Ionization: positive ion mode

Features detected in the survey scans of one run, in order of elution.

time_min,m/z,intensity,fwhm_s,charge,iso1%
5.76,445.335,4.2e3,2,1,40
5.77,452.278,9.8e3,3,1,28
5.78,452.273,1.0e4,3,1,27
5.78,256.958,3.6e3,3,-,-
5.79,398.318,5.0e3,3,1,40
5.79,125.085,4.3e3,14,-,-
5.80,372.309,2.0e4,3,1,22
5.80,272.936,8.3e3,4,-,-
5.80,258.278,1.2e4,3,1,15
5.81,304.299,1.4e4,3,1,20
5.81,266.641,9.5e3,6,2,31
5.82,502.291,8.8e3,8,-,-
5.82,255.193,1.4e4,3,-,-
5.82,627.537,4.6e3,3,-,-
5.83,256.299,6.4e3,3,-,-
5.84,256.302,5.4e3,3,-,-
5.84,603.532,4.0e3,48,-,-
5.85,343.245,2.0e4,3,-,-
5.85,511.154,1.8e4,3,1,28
5.85,527.130,1.3e4,3,1,23
5.85,325.197,1.1e4,3,1,20
5.85,321.262,1.0e4,3,-,-
5.86,302.305,1.2e4,3,1,21
5.86,284.295,3.7e3,3,-,-
5.87,415.353,1.2e4,3,1,25
5.88,478.292,9.0e3,3,-,-
5.88,126.990,5.4e3,30,-,-
5.88,337.273,4.9e3,4,-,-
5.88,478.299,8.1e3,4,-,-
5.88,266.638,6.5e3,3,2,31
5.89,256.954,3.8e3,10,-,-
5.90,361.275,3.6e3,7,-,-
5.90,391.241,3.6e3,2,-,-
5.90,437.191,3.5e3,26,-,-
5.91,279.647,1.3e4,3,-,-
5.91,542.320,5.3e3,3,1,26
5.91,442.349,4.6e3,4,1,30
5.91,236.999,5.3e3,10,-,-
5.92,544.340,1.2e4,3,-,-
5.92,545.336,4.1e3,3,-,-
5.93,291.196,5.9e3,3,-,-
5.94,272.936,8.5e3,5,-,-
5.95,218.148,4.2e3,3,-,-
5.96,81.521,2.5e4,217,-,-
5.96,482.322,1.8e4,3,1,24
5.96,398.330,1.0e4,3,-,-
5.96,483.321,3.7e3,3,-,-
5.96,398.325,1.0e4,4,-,-
5.96,61.008,9.1e3,226,-,-
5.96,526.292,8.7e3,3,1,30
5.96,605.547,4.9e3,56,-,-
5.96,260.641,4.1e3,4,-,-
5.97,371.265,5.1e3,24,-,-
5.97,125.083,4.7e3,8,-,-
5.97,282.903,4.2e3,4,-,-
5.98,568.337,9.8e3,3,1,34
5.98,457.399,9.8e3,3,1,29
5.98,302.213,6.5e3,4,-,-
5.99,516.237,7.6e3,3,1,25
5.99,473.195,1.3e4,3,1,23
5.99,500.273,9.5e3,3,1,26
5.99,337.274,6.7e3,4,-,-
5.99,460.277,6.1e3,2,1,27
5.99,497.194,5.9e3,4,-,-
5.99,524.273,4.2e3,3,-,-
5.99,540.239,3.9e3,3,-,-
5.99,314.306,3.6e3,3,-,-
6.00,455.182,4.4e3,2,-,-
6.01,479.189,5.4e3,3,-,-
6.01,241.978,2.0e4,2,-,-
6.01,188.917,1.6e4,2,-,-
6.01,318.876,1.3e4,3,-,-
6.01,231.907,1.1e4,35,-,-
6.01,558.291,6.5e3,2,-,-
6.01,453.157,6.1e3,2,-,-
6.01,168.028,5.9e3,3,-,-
6.01,77.037,5.3e3,1,-,-
6.01,361.867,4.6e3,2,-,-
6.02,459.355,2.5e4,3,-,-
6.02,604.291,2.4e4,3,1,28
6.02,566.319,1.1e4,3,-,-
6.02,313.634,5.1e3,4,1,29
6.02,628.296,4.9e3,4,-,-
6.02,333.621,3.8e3,4,-,-
6.02,321.623,1.2e4,3,2,30
6.02,621.284,7.9e3,3,1,25
6.02,330.125,5.8e3,4,-,-
6.02,603.290,5.7e3,5,-,-
6.02,327.076,5.6e3,3,-,-
6.02,628.287,4.8e3,2,1,36
6.02,177.954,4.2e3,25,-,-
6.02,659.248,4.0e3,4,-,-
6.02,588.311,3.9e3,3,1,41
6.03,319.195,3.6e3,2,-,-
6.03,605.547,5.0e3,4,1,45
6.03,627.535,4.8e3,22,-,-
6.04,436.281,9.6e3,4,-,-
6.05,371.264,6.3e3,3,-,-
6.05,218.151,4.7e3,3,-,-
6.06,165.991,5.3e3,3,-,-
6.06,282.907,4.3e3,12,-,-
6.07,236.999,5.0e3,5,-,-
6.07,330.338,8.0e3,3,1,24
6.07,256.958,3.5e3,5,-,-
6.08,448.340,1.8e4,3,1,26
6.09,255.945,1.1e4,5,-,-
6.09,272.933,8.2e3,11,-,-
6.09,218.148,4.5e3,3,-,-
6.10,369.354,5.4e3,3,-,-
6.10,237.002,4.9e3,2,-,-
6.11,235.169,1.1e4,4,-,-
6.12,376.331,5.9e3,3,1,31
6.12,165.047,5.8e3,39,-,-
6.12,256.954,3.7e3,2,-,-
6.13,508.338,5.5e3,3,1,25
6.13,225.911,5.0e3,21,-,-
6.13,597.498,4.8e3,3,-,-
6.13,605.543,4.7e3,3,-,-
6.13,528.306,4.1e3,3,1,36
6.14,246.623,5.1e3,4,2,29
6.14,605.553,4.9e3,5,-,-
6.14,286.310,4.2e3,3,-,-
6.14,454.292,1.8e4,3,1,20
6.14,313.273,1.7e4,3,1,18
6.15,393.262,5.5e3,3,-,-
6.15,570.352,4.7e3,3,1,34
6.15,301.073,4.6e3,59,-,-
6.15,340.320,4.2e3,5,-,-
6.16,462.298,1.8e4,3,1,26
6.16,276.650,5.5e3,1,-,-
6.16,345.218,3.8e3,4,-,-
6.17,580.294,1.3e4,3,1,34
6.17,496.564,8.5e3,2,-,-
6.17,240.099,5.2e3,2,-,-
6.17,335.192,4.2e3,4,-,-
6.17,309.622,7.0e3,3,2,33
6.17,761.585,6.5e3,37,-,-
6.17,597.281,4.5e3,4,1,33
6.19,257.210,9.4e3,3,-,-
6.20,359.172,8.4e3,3,-,-
6.20,332.332,3.8e3,3,-,-
6.20,359.178,8.0e3,3,-,-
6.21,255.945,1.0e4,4,-,-
6.21,272.933,7.8e3,14,-,-
6.21,236.999,4.6e3,3,-,-
6.22,480.305,1.0e4,3,-,-
6.22,218.151,4.0e3,5,-,-
6.22,282.903,4.1e3,14,-,-
6.23,501.358,4.2e3,3,-,-
6.24,303.230,7.9e3,3,-,-
6.24,501.352,3.8e3,6,-,-
6.24,504.307,5.7e3,3,-,-
6.24,168.022,3.7e3,4,-,-
6.25,796.537,1.3e4,3,1,36
6.25,255.942,1.0e4,2,-,-
6.25,217.104,4.7e3,10,-,-
6.25,627.527,4.0e3,5,-,-
6.26,546.354,1.8e4,3,1,33
6.26,292.657,6.8e3,3,-,-
6.26,125.085,5.5e3,13,-,-
6.26,757.469,1.5e4,3,-,-
6.26,316.231,7.2e3,4,-,-
6.26,236.999,4.9e3,2,-,-
6.27,151.096,5.8e3,2,-,-
6.27,329.205,5.2e3,4,-,-
6.27,335.279,2.3e4,3,-,-
6.27,492.239,2.3e4,3,-,-
6.27,291.252,1.9e4,3,1,18
6.27,336.309,1.7e4,3,1,22
6.27,255.631,8.2e3,4,-,-
6.27,538.244,5.8e3,3,1,29
6.27,450.356,4.2e3,3,1,35
6.27,375.204,4.1e3,4,-,-
6.27,729.420,3.8e3,4,1,41
6.28,449.197,1.8e4,3,1,19
6.28,454.509,1.3e4,2,-,-
6.28,380.335,8.5e3,3,-,-
6.28,247.128,7.7e3,4,-,-
6.28,490.221,5.3e3,4,-,-
6.28,736.517,4.6e3,3,1,36
6.28,366.336,2.2e4,3,1,25
6.28,691.463,4.9e3,2,-,-
6.29,494.290,1.7e4,3,2,52
6.29,647.435,9.6e3,4,-,-
6.29,692.486,7.1e3,4,1,36
6.29,664.725,6.4e3,3,-,-
6.29,685.390,6.0e3,4,1,35
6.29,343.196,4.7e3,3,-,-
6.29,513.264,4.4e3,3,2,51
6.30,444.368,6.8e3,3,1,30
6.30,991.663,3.6e3,3,1,70
6.31,497.968,1.2e4,1,-,-
6.31,564.313,1.2e4,4,1,38
6.31,526.301,1.0e4,3,2,63
6.31,269.643,8.4e3,3,-,-
6.31,356.528,7.9e3,3,3,49
6.31,460.248,7.1e3,3,-,-
6.31,586.302,6.1e3,3,1,39
6.31,374.188,5.7e3,3,2,42
6.31,602.273,5.6e3,4,-,-
6.31,557.797,5.4e3,3,2,58
6.31,321.181,5.4e3,4,2,41
6.31,619.263,4.6e3,3,-,-
6.31,762.973,4.4e3,2,2,76
6.31,604.303,4.2e3,3,-,-
6.31,302.635,3.7e3,3,-,-
6.31,301.636,1.5e4,4,2,36
6.31,603.409,1.3e4,4,-,-
6.31,184.073,1.3e4,3,-,-
6.31,280.170,1.2e4,3,-,-
6.31,507.321,1.1e4,3,2,76
6.31,648.462,1.0e4,4,1,35
6.31,177.957,9.7e3,4,-,-
6.31,318.619,8.3e3,4,-,-
6.31,289.177,7.9e3,4,2,48
6.31,318.119,7.7e3,4,-,-
6.31,277.665,6.4e3,4,1,24
6.31,524.297,6.0e3,3,-,-
6.31,665.255,4.7e3,4,1,56
6.31,297.146,4.1e3,4,2,36
6.31,327.120,3.8e3,3,-,-
6.31,664.243,3.5e3,4,-,-
6.32,620.689,1.1e4,3,-,-
6.32,641.362,8.3e3,4,1,42
6.32,502.289,7.5e3,4,1,27
6.32,236.999,4.4e3,3,-,-
6.32,475.212,7.7e3,4,-,-
6.33,402.354,9.7e3,4,1,29
6.33,559.382,1.9e4,4,-,-
6.33,576.653,1.5e4,3,-,-
6.33,604.438,1.5e4,3,-,-
6.33,544.335,1.2e4,3,1,27
6.33,435.307,9.3e3,4,2,48
6.34,280.657,1.9e4,2,-,-
6.34,299.168,7.6e3,5,2,26
6.34,332.330,2.2e4,3,1,24
6.34,561.411,5.4e3,4,-,-
6.35,515.355,2.2e4,3,-,-
6.35,560.412,1.9e4,4,1,30
6.35,532.618,1.6e4,3,-,-
6.35,365.135,1.6e4,8,1,23
6.35,553.311,9.8e3,4,1,28
6.36,516.384,2.4e4,4,1,27
6.36,399.250,2.0e4,3,-,-
6.36,509.285,8.5e3,4,1,27
6.36,437.202,6.7e3,3,-,-
6.36,255.140,4.3e3,4,-,-
6.36,493.540,3.9e3,3,-,-
6.36,282.907,3.8e3,3,-,-
6.36,234.040,3.8e3,10,-,-
6.37,488.586,6.4e3,3,-,-
6.37,315.179,5.3e3,4,-,-
6.37,184.002,1.0e4,40,-,-
6.37,405.467,7.8e3,3,-,-
6.37,465.259,6.7e3,4,1,21
6.37,449.506,5.3e3,3,-,-
6.37,377.206,4.3e3,5,-,-
6.37,227.127,4.0e3,6,-,-
6.38,384.307,1.2e4,6,-,-
6.38,271.151,1.0e4,3,-,-
6.38,356.278,6.3e3,4,-,-
6.38,126.990,4.9e3,7,-,-
6.38,317.208,2.3e4,4,1,20
6.39,277.216,8.2e3,3,1,21
6.39,125.083,5.9e3,9,-,-
6.39,627.536,4.3e3,6,-,-
6.40,385.189,1.3e4,3,1,21
6.40,283.223,6.7e3,3,-,-
6.40,209.188,6.5e3,3,1,19
6.40,301.234,4.4e3,3,-,-
6.40,191.179,3.9e3,4,-,-
6.41,170.097,9.4e3,3,2,23
6.41,627.527,4.1e3,3,1,54
6.41,323.219,4.0e3,3,-,-
6.43,316.231,8.9e3,4,-,-
6.44,372.346,7.9e3,3,1,23
6.44,536.228,6.6e3,3,-,-
6.44,581.246,4.7e3,3,-,-
6.44,236.999,4.3e3,3,-,-
6.44,586.240,3.9e3,4,-,-
6.44,260.638,3.9e3,2,-,-
6.44,251.642,1.0e4,3,2,38
6.44,480.704,9.4e3,2,-,-
6.44,459.243,8.9e3,3,-,-
6.44,498.230,8.8e3,4,-,-
6.44,457.202,8.6e3,3,1,21
6.44,308.292,6.5e3,3,-,-
6.44,301.609,6.2e3,3,-,-
6.45,448.342,5.2e3,3,-,-
6.45,520.304,1.5e4,3,2,53
6.45,448.335,5.1e3,2,-,-
6.45,808.581,4.8e3,6,1,48
6.45,780.544,4.4e3,8,-,-
6.45,321.240,3.6e3,3,-,-
6.46,725.552,7.7e3,6,1,39
6.46,331.621,3.9e3,4,-,-
6.46,331.123,3.9e3,3,-,-
6.46,560.309,1.6e4,3,1,27
6.46,485.261,1.5e4,3,1,26
6.46,478.281,1.1e4,3,2,45
6.46,544.576,1.1e4,2,-,-
6.46,629.313,1.0e4,3,1,27
6.46,623.298,8.9e3,4,1,28
6.46,541.327,7.8e3,3,2,67
6.46,273.166,5.8e3,3,2,56
6.46,263.237,5.4e3,3,-,-
6.46,331.129,4.6e3,3,-,-
6.46,497.248,4.6e3,3,2,47
6.47,504.343,1.8e4,3,1,25
6.47,266.284,1.4e4,5,1,23
6.47,522.770,1.4e4,3,-,-
6.47,322.631,1.2e4,4,2,38
6.47,272.669,1.2e4,4,-,-
6.47,281.659,8.8e3,3,-,-
6.47,420.286,5.1e3,3,-,-
6.47,284.295,4.7e3,2,-,-
6.47,783.565,4.6e3,5,-,-
6.47,590.324,4.2e3,3,1,37
6.47,528.362,3.6e3,3,-,-
6.47,499.297,1.8e4,3,2,57
6.47,438.678,1.3e4,3,-,-
6.47,456.217,1.1e4,4,-,-
6.47,257.598,6.5e3,4,-,-
6.47,417.233,5.2e3,2,1,27
6.47,451.210,3.8e3,4,-,-
6.48,474.226,7.1e3,3,-,-
6.48,539.239,6.1e3,4,1,29
6.48,314.643,5.5e3,5,-,-
6.48,247.630,4.5e3,4,-,-
6.48,217.104,4.9e3,5,-,-
6.49,786.596,9.6e3,51,-,-
6.49,506.277,5.4e3,4,1,52
6.50,530.321,5.4e3,3,1,33
6.50,524.297,1.9e4,7,1,27
6.51,284.292,2.2e4,2,-,-
6.51,321.211,1.8e4,2,-,-
6.51,241.977,1.8e4,2,-,-
6.51,198.939,1.7e4,1,-,-
6.51,332.330,1.4e4,2,-,-
6.51,318.873,1.3e4,2,-,-
6.51,101.948,1.3e4,1,-,-
6.51,338.339,1.2e4,2,-,-
6.51,77.037,5.2e3,2,-,-
6.51,177.111,3.9e3,6,-,-
6.52,494.316,7.7e3,46,-,-
6.52,572.366,6.3e3,3,1,30
6.52,300.990,1.1e4,3,-,-
6.53,516.392,5.0e3,2,-,-
6.53,165.045,3.9e3,36,-,-
6.53,126.991,4.4e3,3,-,-
6.54,406.271,1.5e4,4,1,21
6.54,399.176,8.5e3,3,-,-
6.54,272.933,6.1e3,10,-,-
6.54,279.233,4.8e3,3,1,24
6.54,151.034,4.7e3,22,-,-
6.55,342.336,1.1e4,3,-,-
6.55,665.470,7.9e3,4,-,-
6.55,301.139,6.5e3,6,1,19
6.55,319.222,4.2e3,5,-,-
6.55,259.153,4.0e3,4,-,-
6.55,371.101,3.7e3,4,-,-
6.55,411.093,2.3e4,3,1,35
6.55,355.069,3.6e3,3,-,-
6.56,452.374,1.0e4,3,1,27
6.56,255.943,8.2e3,31,-,-
6.56,217.101,4.8e3,4,-,-
6.56,709.490,4.3e3,39,-,-
6.56,234.037,4.0e3,4,-,-
6.57,510.355,8.2e3,6,-,-
6.57,232.927,5.0e3,25,-,-
6.57,326.375,4.5e3,3,-,-
6.57,126.987,4.0e3,5,-,-
6.57,282.903,3.6e3,14,-,-
6.58,810.596,3.8e3,7,-,-
6.58,317.206,3.5e3,20,-,-
6.59,440.410,2.2e4,3,1,28
6.60,824.531,4.0e3,3,-,-
6.61,358.365,5.7e3,3,1,26
6.61,234.040,4.4e3,3,-,-
6.61,443.247,4.3e3,4,-,-
6.62,482.231,5.1e3,5,-,-
6.62,218.151,3.5e3,3,-,-
6.62,464.531,2.1e4,3,1,4
6.62,502.260,1.9e4,3,1,22
6.62,280.136,8.3e3,2,-,-
6.62,243.647,5.4e3,2,-,-
6.62,292.301,5.2e3,3,1,23
6.62,441.205,3.7e3,4,-,-
6.63,508.373,2.5e4,3,1,26
6.63,273.663,7.1e3,3,2,33
6.63,243.644,5.7e3,2,-,-
6.63,239.969,5.7e3,2,-,-
6.63,272.936,5.0e3,4,-,-
6.63,780.512,6.7e3,3,1,40
6.64,548.370,1.9e4,3,1,28
6.64,506.355,9.5e3,3,-,-
6.64,293.664,4.7e3,3,-,-
6.64,309.278,4.0e3,3,-,-
6.64,124.957,3.6e3,10,-,-
6.64,371.264,1.6e4,10,2,31
